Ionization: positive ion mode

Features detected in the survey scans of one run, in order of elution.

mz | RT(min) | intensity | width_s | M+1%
599.502 | 8.15 | 4.7e3 | 8 | -
437.197 | 8.15 | 4.7e3 | 5 | -
749.513 | 8.15 | 4.3e3 | 3 | -
747.486 | 8.15 | 4.1e3 | 4 | -
337.104 | 8.15 | 4.0e3 | 29 | -
715.501 | 8.15 | 3.7e3 | 3 | -
473.264 | 8.15 | 3.6e3 | 6 | -
681.575 | 8.15 | 1.3e4 | 3 | 40
846.529 | 8.15 | 9.0e3 | 6 | 39
283.265 | 8.15 | 7.2e3 | 3 | -
378.209 | 8.15 | 6.4e3 | 4 | 24
738.526 | 8.15 | 4.7e3 | 3 | 63
349.184 | 8.15 | 4.5e3 | 10 | -
750.535 | 8.15 | 4.3e3 | 33 | -
651.565 | 8.17 | 7.4e3 | 4 | 47
158.153 | 8.18 | 4.1e3 | 20 | -
136.021 | 8.19 | 6.8e3 | 112 | -
357.137 | 8.20 | 8.7e3 | 82 | -
220.023 | 8.20 | 5.2e3 | 6 | -
365.301 | 8.20 | 5.0e3 | 3 | -
512.503 | 8.20 | 9.6e3 | 5 | 35
196.314 | 8.20 | 6.5e3 | 64 | -
590.451 | 8.20 | 3.9e3 | 5 | 41
516.383 | 8.20 | 3.6e3 | 3 | -
734.564 | 8.21 | 7.5e3 | 36 | -
719.626 | 8.21 | 5.4e3 | 4 | -
676.548 | 8.21 | 4.3e3 | 5 | -
350.280 | 8.22 | 4.5e3 | 3 | -
351.288 | 8.22 | 9.7e3 | 3 | 21
359.240 | 8.22 | 8.3e3 | 58 | -
383.203 | 8.23 | 1.4e4 | 21 | -
794.598 | 8.23 | 5.5e3 | 5 | -
473.300 | 8.23 | 2.8e4 | 3 | 24
451.317 | 8.23 | 2.3e4 | 3 | 23
471.336 | 8.24 | 4.0e3 | 6 | -
218.148 | 8.24 | 3.6e3 | 5 | -
494.567 | 8.25 | 1.0e4 | 4 | 34
472.366 | 8.25 | 6.0e3 | 4 | -
354.285 | 8.27 | 8.6e3 | 35 | -
354.280 | 8.28 | 7.9e3 | 3 | -
261.130 | 8.28 | 7.7e3 | 60 | -
236.070 | 8.29 | 7.4e3 | 29 | -
471.328 | 8.29 | 3.8e3 | 9 | -
336.325 | 8.30 | 8.2e3 | 3 | 21
472.362 | 8.30 | 6.4e3 | 21 | -
279.092 | 8.31 | 1.9e4 | 40 | -
568.426 | 8.31 | 7.6e3 | 3 | 50
516.389 | 8.31 | 4.5e3 | 7 | -
610.577 | 8.31 | 4.8e3 | 4 | 47
428.335 | 8.32 | 6.5e3 | 23 | -
166.105 | 8.33 | 7.0e3 | 120 | -
677.559 | 8.34 | 4.0e3 | 7 | -
280.095 | 8.34 | 3.8e3 | 8 | -
471.336 | 8.34 | 3.6e3 | 3 | -
236.073 | 8.35 | 7.0e3 | 4 | -
189.113 | 8.36 | 3.5e3 | 49 | -
516.382 | 8.37 | 4.0e3 | 6 | -
341.303 | 8.37 | 1.1e4 | 3 | 23
312.091 | 8.37 | 6.0e3 | 3 | 21
425.214 | 8.38 | 9.4e3 | 51 | 22
767.569 | 8.38 | 4.5e3 | 4 | -
516.391 | 8.38 | 3.6e3 | 3 | -
371.101 | 8.39 | 5.4e3 | 3 | 33
229.140 | 8.39 | 1.0e4 | 18 | -
633.150 | 8.39 | 8.7e3 | 3 | 52
355.068 | 8.39 | 5.2e3 | 3 | 36
217.104 | 8.40 | 8.2e3 | 69 | -
301.077 | 8.40 | 3.8e3 | 8 | -
677.557 | 8.40 | 3.6e3 | 5 | -
248.055 | 8.40 | 4.8e3 | 20 | 18
247.167 | 8.41 | 4.6e3 | 18 | -
220.026 | 8.41 | 5.4e3 | 20 | -
820.608 | 8.44 | 3.9e3 | 3 | 38
522.595 | 8.44 | 1.3e4 | 4 | 42
832.585 | 8.44 | 5.8e3 | 5 | -
708.504 | 8.45 | 1.6e4 | 15 | 43
776.583 | 8.45 | 5.1e3 | 3 | -
685.433 | 8.46 | 8.9e3 | 14 | 44
663.451 | 8.46 | 2.1e4 | 13 | -
236.073 | 8.46 | 6.8e3 | 4 | -
737.515 | 8.47 | 6.3e3 | 4 | 47
567.380 | 8.48 | 2.0e4 | 3 | 32
415.334 | 8.48 | 6.4e3 | 3 | 38
688.531 | 8.48 | 2.0e4 | 4 | 37
693.490 | 8.48 | 1.1e4 | 4 | 40
688.538 | 8.49 | 1.8e4 | 2 | 40
593.394 | 8.50 | 3.6e3 | 3 | 39
644.508 | 8.50 | 2.2e4 | 4 | 36
649.462 | 8.50 | 1.9e4 | 4 | 36
316.933 | 8.51 | 9.3e3 | 2 | -
280.095 | 8.51 | 7.3e3 | 7 | -
167.993 | 8.51 | 7.1e3 | 1 | -
225.199 | 8.51 | 3.9e3 | 2 | -
261.130 | 8.51 | 8.2e3 | 18 | -
600.482 | 8.52 | 2.4e4 | 4 | 32
229.142 | 8.52 | 1.0e4 | 5 | -
149.082 | 8.52 | 5.6e3 | 51 | -
556.457 | 8.52 | 2.0e4 | 4 | 31
427.303 | 8.52 | 6.3e3 | 32 | -
584.486 | 8.52 | 5.8e3 | 4 | 36
471.332 | 8.52 | 4.4e3 | 13 | -
628.515 | 8.52 | 3.9e3 | 4 | 43
517.385 | 8.53 | 2.6e4 | 4 | 30
473.360 | 8.53 | 8.4e3 | 4 | 26
512.428 | 8.53 | 6.8e3 | 4 | 31
540.459 | 8.53 | 5.2e3 | 4 | 35
229.139 | 8.55 | 9.8e3 | 7 | -
428.330 | 8.58 | 3.6e3 | 3 | -
413.474 | 8.59 | 1.6e4 | 2 | 5
162.103 | 8.59 | 3.9e3 | 164 | -
149.023 | 8.60 | 1.2e4 | 4 | -
429.241 | 8.60 | 4.9e3 | 4 | 38
234.040 | 8.65 | 2.3e4 | 150 | -
788.612 | 8.65 | 6.5e3 | 9 | -
349.183 | 8.65 | 3.7e3 | 34 | -
401.339 | 8.65 | 5.4e3 | 3 | 36
538.340 | 8.65 | 4.4e3 | 11 | -
755.538 | 8.66 | 9.2e3 | 15 | -
261.130 | 8.66 | 7.5e3 | 27 | -
248.055 | 8.66 | 4.8e3 | 27 | -
349.183 | 8.66 | 3.7e3 | 34 | 34
459.301 | 8.67 | 7.5e3 | 3 | -
403.235 | 8.67 | 3.8e3 | 3 | 29
550.628 | 8.67 | 8.5e3 | 5 | 39
149.082 | 8.67 | 5.1e3 | 34 | -
533.387 | 8.71 | 4.3e3 | 16 | -
220.023 | 8.78 | 5.9e3 | 8 | 13
137.107 | 8.78 | 3.8e3 | 71 | -
229.142 | 8.80 | 7.0e3 | 5 | -
236.070 | 8.81 | 4.6e3 | 4 | -
312.326 | 8.84 | 1.1e4 | 4 | 23
220.026 | 8.87 | 5.7e3 | 7 | -
441.296 | 8.87 | 4.7e3 | 7 | -
520.507 | 8.91 | 8.5e3 | 7 | -
229.142 | 8.92 | 5.9e3 | 4 | -
209.203 | 9.00 | 2.7e4 | 2 | -
332.334 | 9.00 | 2.0e4 | 2 | -
310.312 | 9.00 | 1.1e4 | 2 | -
167.994 | 9.00 | 8.4e3 | 2 | -
375.207 | 9.00 | 8.1e3 | 3 | -
280.096 | 9.00 | 6.6e3 | 2 | -
318.927 | 9.00 | 5.2e3 | 3 | -
248.055 | 9.01 | 3.8e3 | 6 | -
188.957 | 9.01 | 3.7e3 | 63 | -
149.931 | 9.02 | 1.8e4 | 69 | -
229.139 | 9.03 | 5.9e3 | 10 | -
220.026 | 9.06 | 5.4e3 | 3 | -
808.573 | 9.06 | 5.1e3 | 12 | -
754.536 | 9.07 | 4.0e3 | 8 | -
220.023 | 9.10 | 5.2e3 | 2 | -
217.107 | 9.11 | 4.9e3 | 1 | -
220.023 | 9.17 | 4.9e3 | 4 | -
261.133 | 9.17 | 4.8e3 | 2 | -
236.070 | 9.21 | 3.6e3 | 14 | -
220.026 | 9.28 | 5.4e3 | 6 | -
147.931 | 9.30 | 1.8e4 | 84 | -
808.580 | 9.38 | 4.5e3 | 18 | -
236.073 | 9.43 | 4.2e3 | 8 | -
229.139 | 9.46 | 7.1e3 | 24 | -
220.023 | 9.47 | 5.1e3 | 5 | 18
284.296 | 9.50 | 2.8e4 | 2 | -
332.332 | 9.50 | 1.9e4 | 2 | -
338.343 | 9.50 | 1.5e4 | 1 | -
310.312 | 9.50 | 1.1e4 | 2 | -
167.995 | 9.50 | 8.5e3 | 2 | -
140.998 | 9.50 | 6.6e3 | 1 | -
318.927 | 9.50 | 5.6e3 | 1 | -
179.064 | 9.50 | 3.7e3 | 2 | -
109.075 | 9.51 | 6.1e3 | 166 | -
220.026 | 9.51 | 5.7e3 | 18 | -
236.070 | 9.51 | 5.4e3 | 13 | -
808.583 | 9.51 | 5.0e3 | 6 | -
125.084 | 9.52 | 2.3e4 | 146 | -
229.139 | 9.53 | 8.4e3 | 13 | -
359.237 | 9.53 | 4.6e3 | 3 | 24
806.572 | 9.54 | 4.0e3 | 2 | -
488.357 | 9.54 | 4.7e3 | 73 | 31
531.408 | 9.56 | 1.5e4 | 3 | -
532.392 | 9.57 | 7.2e3 | 4 | -
123.092 | 9.59 | 1.3e4 | 145 | -
236.073 | 9.65 | 4.6e3 | 4 | -
808.578 | 9.66 | 4.3e3 | 9 | -
248.059 | 9.66 | 3.6e3 | 6 | -
149.082 | 9.68 | 5.0e3 | 84 | -
185.111 | 9.69 | 5.4e3 | 3 | -
236.070 | 9.69 | 4.8e3 | 6 | -
261.130 | 9.70 | 7.9e3 | 37 | -
229.142 | 9.74 | 8.0e3 | 4 | -
576.410 | 9.75 | 5.8e3 | 49 | -
429.372 | 9.75 | 4.8e3 | 6 | 31
166.102 | 9.78 | 5.8e3 | 3 | -
220.026 | 9.79 | 5.6e3 | 6 | -
137.107 | 9.79 | 4.3e3 | 71 | -
220.023 | 9.80 | 5.5e3 | 11 | -
229.139 | 9.81 | 8.2e3 | 7 | -
236.070 | 9.81 | 5.1e3 | 6 | -
359.238 | 9.88 | 4.3e3 | 2 | -
236.070 | 9.91 | 5.0e3 | 6 | -
357.138 | 9.91 | 4.1e3 | 28 | -
220.026 | 9.91 | 5.4e3 | 2 | -
236.073 | 9.92 | 4.9e3 | 4 | 17
220.023 | 9.96 | 5.1e3 | 3 | -
138.102 | 9.99 | 7.2e3 | 124 | -
209.202 | 10.00 | 2.5e4 | 3 | -
338.344 | 10.00 | 1.1e4 | 1 | -
141.000 | 10.00 | 9.6e3 | 1 | -
310.309 | 10.00 | 7.9e3 | 1 | -
167.993 | 10.00 | 7.4e3 | 1 | -
316.927 | 10.00 | 5.7e3 | 3 | -
280.095 | 10.00 | 5.2e3 | 2 | -
382.315 | 10.00 | 4.3e3 | 3 | -
229.139 | 10.01 | 8.8e3 | 13 | -
166.105 | 10.01 | 6.7e3 | 18 | -
359.240 | 10.01 | 5.2e3 | 32 | -
248.055 | 10.01 | 3.9e3 | 13 | -
136.021 | 10.01 | 5.5e3 | 57 | -
361.233 | 10.03 | 3.9e3 | 62 | -
220.023 | 10.04 | 5.7e3 | 3 | 16
236.070 | 10.04 | 5.3e3 | 3 | -
236.073 | 10.11 | 5.3e3 | 7 | -
809.583 | 10.11 | 4.5e3 | 23 | -
229.142 | 10.14 | 8.3e3 | 2 | -
248.059 | 10.14 | 3.6e3 | 3 | -
518.494 | 10.15 | 7.9e3 | 6 | 39
558.484 | 10.15 | 1.0e4 | 5 | 38
248.055 | 10.16 | 3.6e3 | 2 | -
220.026 | 10.23 | 5.1e3 | 2 | -
236.070 | 10.24 | 5.7e3 | 14 | -
137.109 | 10.25 | 3.9e3 | 3 | -
248.055 | 10.25 | 3.6e3 | 8 | -
229.139 | 10.27 | 8.9e3 | 4 | -
166.107 | 10.29 | 5.7e3 | 3 | -
236.070 | 10.37 | 5.8e3 | 7 | -
229.139 | 10.42 | 8.0e3 | 9 | -
158.027 | 10.42 | 3.6e3 | 21 | -
226.952 | 10.42 | 3.6e3 | 17 | -
236.073 | 10.46 | 5.7e3 | 3 | 15
220.023 | 10.48 | 5.8e3 | 10 | -
284.297 | 10.50 | 2.9e4 | 2 | -
310.313 | 10.50 | 1.3e4 | 3 | -
141.000 | 10.50 | 1.2e4 | 2 | -
167.993 | 10.50 | 7.6e3 | 2 | -
382.315 | 10.50 | 5.9e3 | 2 | -
339.348 | 10.50 | 4.3e3 | 2 | -
111.091 | 10.51 | 1.4e4 | 14 | 10
138.103 | 10.51 | 8.4e3 | 21 | -
150.102 | 10.51 | 6.9e3 | 15 | -
97.076 | 10.52 | 7.9e3 | 4 | -
102.128 | 10.56 | 2.8e4 | 6 | 6
234.040 | 10.56 | 7.7e3 | 4 | -
229.139 | 10.56 | 1.0e4 | 5 | -
279.092 | 10.57 | 8.2e3 | 1 | 18
488.359 | 10.57 | 4.0e3 | 3 | -
437.195 | 10.57 | 5.1e3 | 4 | 27
338.340 | 10.57 | 3.8e3 | 6 | -
361.235 | 10.58 | 2.0e4 | 3 | -
149.931 | 10.58 | 1.4e4 | 2 | -
301.076 | 10.58 | 7.1e3 | 3 | -
218.148 | 10.58 | 6.6e3 | 3 | -
326.875 | 10.58 | 6.3e3 | 3 | 18
425.214 | 10.58 | 5.7e3 | 3 | -
118.122 | 10.58 | 3.0e4 | 6 | -
106.059 | 10.58 | 2.7e4 | 1 | -
669.419 | 10.58 | 2.7e4 | 2 | 33
158.964 | 10.58 | 2.6e4 | 3 | -
359.239 | 10.58 | 1.8e4 | 3 | 16
236.070 | 10.58 | 1.4e4 | 3 | -
145.263 | 10.58 | 1.4e4 | 1 | -
121.966 | 10.58 | 1.4e4 | 2 | -
713.443 | 10.58 | 1.2e4 | 2 | 37
229.142 | 10.58 | 1.1e4 | 2 | -
123.963 | 10.58 | 7.0e3 | 1 | -
532.384 | 10.58 | 6.8e3 | 3 | 37
204.126 | 10.58 | 4.1e3 | 2 | -
62.931 | 10.58 | 4.1e3 | 1 | -
447.905 | 10.58 | 4.0e3 | 2 | -
177.113 | 10.58 | 3.8e3 | 7 | -
191.130 | 10.58 | 3.7e3 | 3 | -
217.104 | 10.59 | 1.5e4 | 3 | -
148.087 | 10.59 | 1.2e4 | 3 | -
576.409 | 10.59 | 8.0e3 | 3 | -
189.113 | 10.59 | 6.8e3 | 4 | -
620.435 | 10.59 | 6.2e3 | 2 | 32
207.124 | 10.59 | 5.0e3 | 2 | -
162.103 | 10.59 | 4.8e3 | 9 | -
190.109 | 10.59 | 3.6e3 | 6 | -
896.539 | 10.59 | 2.9e4 | 2 | 39
922.553 | 10.59 | 1.0e4 | 1 | -
666.480 | 10.60 | 1.7e4 | 1 | -
722.499 | 10.60 | 1.6e4 | 2 | -
816.580 | 10.60 | 1.4e4 | 2 | -
858.590 | 10.60 | 1.3e4 | 2 | -
860.614 | 10.60 | 1.2e4 | 3 | -
432.166 | 10.60 | 1.0e4 | 2 | -
544.338 | 10.60 | 8.0e3 | 2 | -
866.511 | 10.60 | 7.3e3 | 2 | -
790.555 | 10.60 | 3.0e4 | 2 | -
273.917 | 10.60 | 2.9e4 | 2 | -
870.545 | 10.60 | 2.7e4 | 1 | -
405.789 | 10.60 | 2.7e4 | 2 | -
842.520 | 10.60 | 2.3e4 | 2 | 60
494.809 | 10.60 | 2.0e4 | 2 | -
385.903 | 10.60 | 1.9e4 | 2 | -
750.043 | 10.60 | 1.8e4 | 1 | -
728.523 | 10.60 | 1.8e4 | 2 | -
772.058 | 10.60 | 1.8e4 | 2 | 68
422.764 | 10.60 | 1.7e4 | 2 | -
410.761 | 10.60 | 1.7e4 | 2 | 51
785.069 | 10.60 | 1.6e4 | 1 | 80
806.082 | 10.60 | 1.5e4 | 1 | -
818.592 | 10.60 | 1.5e4 | 2 | -
784.864 | 10.60 | 1.5e4 | 1 | -
346.260 | 10.60 | 1.4e4 | 2 | -
328.897 | 10.60 | 1.3e4 | 1 | -
784.066 | 10.60 | 1.3e4 | 1 | -
721.467 | 10.60 | 1.1e4 | 3 | -
868.531 | 10.60 | 1.1e4 | 2 | -
234.883 | 10.60 | 9.3e3 | 1 | -
461.803 | 10.60 | 9.0e3 | 1 | -
820.605 | 10.60 | 8.8e3 | 2 | -
223.990 | 10.60 | 8.6e3 | 8 | -
399.977 | 10.60 | 8.0e3 | 2 | -
738.525 | 10.60 | 7.6e3 | 2 | -
316.719 | 10.60 | 6.3e3 | 2 | -
417.796 | 10.60 | 5.6e3 | 3 | -
502.326 | 10.61 | 2.8e4 | 2 | 31
404.785 | 10.61 | 2.7e4 | 2 | 42
393.279 | 10.61 | 2.7e4 | 2 | 40
426.315 | 10.61 | 2.4e4 | 2 | 45
463.745 | 10.61 | 2.4e4 | 2 | -
601.516 | 10.61 | 2.3e4 | 2 | 30
477.756 | 10.61 | 2.3e4 | 1 | -
343.285 | 10.61 | 2.2e4 | 2 | 47
339.220 | 10.61 | 2.2e4 | 2 | -
702.544 | 10.61 | 2.1e4 | 3 | -
716.516 | 10.61 | 2.0e4 | 2 | -
838.624 | 10.61 | 1.8e4 | 2 | -
425.786 | 10.61 | 1.8e4 | 1 | -
797.623 | 10.61 | 1.7e4 | 3 | -
764.057 | 10.61 | 1.7e4 | 1 | 68
364.261 | 10.61 | 1.7e4 | 2 | -
707.548 | 10.61 | 1.6e4 | 2 | -
776.555 | 10.61 | 1.6e4 | 1 | 72
372.777 | 10.61 | 1.6e4 | 2 | 55
336.219 | 10.61 | 1.5e4 | 2 | -
383.782 | 10.61 | 1.4e4 | 2 | -
391.270 | 10.61 | 1.2e4 | 2 | -
331.844 | 10.61 | 1.1e4 | 10 | -
522.355 | 10.61 | 1.1e4 | 2 | -
361.272 | 10.61 | 1.0e4 | 2 | -
403.763 | 10.61 | 1.0e4 | 1 | -
464.347 | 10.61 | 1.0e4 | 2 | -
473.734 | 10.61 | 1.0e4 | 2 | -
759.054 | 10.61 | 9.9e3 | 2 | -
800.519 | 10.61 | 9.2e3 | 2 | -
360.220 | 10.61 | 8.9e3 | 1 | -
435.767 | 10.61 | 8.8e3 | 2 | -
382.749 | 10.61 | 8.3e3 | 2 | -
294.833 | 10.61 | 8.2e3 | 2 | -
820.482 | 10.61 | 8.1e3 | 1 | -
387.274 | 10.61 | 7.4e3 | 3 | -
625.512 | 10.61 | 7.2e3 | 3 | -
606.555 | 10.61 | 7.1e3 | 2 | -
341.176 | 10.61 | 7.0e3 | 2 | -
293.179 | 10.61 | 7.0e3 | 2 | -
382.242 | 10.61 | 7.0e3 | 2 | -
894.528 | 10.61 | 6.6e3 | 2 | -
437.790 | 10.61 | 6.4e3 | 2 | -
537.713 | 10.61 | 6.2e3 | 2 | -
520.339 | 10.61 | 6.0e3 | 2 | -
599.501 | 10.61 | 6.0e3 | 3 | -
532.376 | 10.61 | 5.8e3 | 2 | -
145.933 | 10.61 | 5.6e3 | 4 | -
627.533 | 10.61 | 2.5e4 | 3 | -
100.956 | 10.61 | 2.0e4 | 4 | -
575.500 | 10.61 | 1.8e4 | 2 | 39
380.270 | 10.61 | 1.7e4 | 3 | 48
242.913 | 10.61 | 1.6e4 | 3 | -
347.817 | 10.61 | 1.5e4 | 8 | -
476.310 | 10.61 | 1.4e4 | 3 | -
369.742 | 10.61 | 1.3e4 | 2 | -
143.980 | 10.61 | 1.3e4 | 2 | -
395.759 | 10.61 | 1.2e4 | 3 | 50
822.642 | 10.61 | 1.1e4 | 2 | -
421.227 | 10.61 | 1.1e4 | 2 | -
471.721 | 10.61 | 1.1e4 | 2 | -
379.759 | 10.61 | 9.2e3 | 2 | -
384.782 | 10.61 | 7.9e3 | 3 | -
629.549 | 10.61 | 7.6e3 | 3 | -
492.349 | 10.61 | 7.5e3 | 2 | -
394.750 | 10.61 | 7.3e3 | 3 | -
416.793 | 10.61 | 6.4e3 | 3 | -
450.737 | 10.61 | 6.2e3 | 3 | -
472.236 | 10.61 | 6.0e3 | 3 | -
484.729 | 10.61 | 5.4e3 | 2 | -
247.894 | 10.62 | 2.8e4 | 2 | -
407.755 | 10.62 | 2.7e4 | 2 | 53
287.890 | 10.62 | 2.0e4 | 2 | -
379.253 | 10.62 | 1.8e4 | 2 | -
472.736 | 10.62 | 1.5e4 | 3 | -
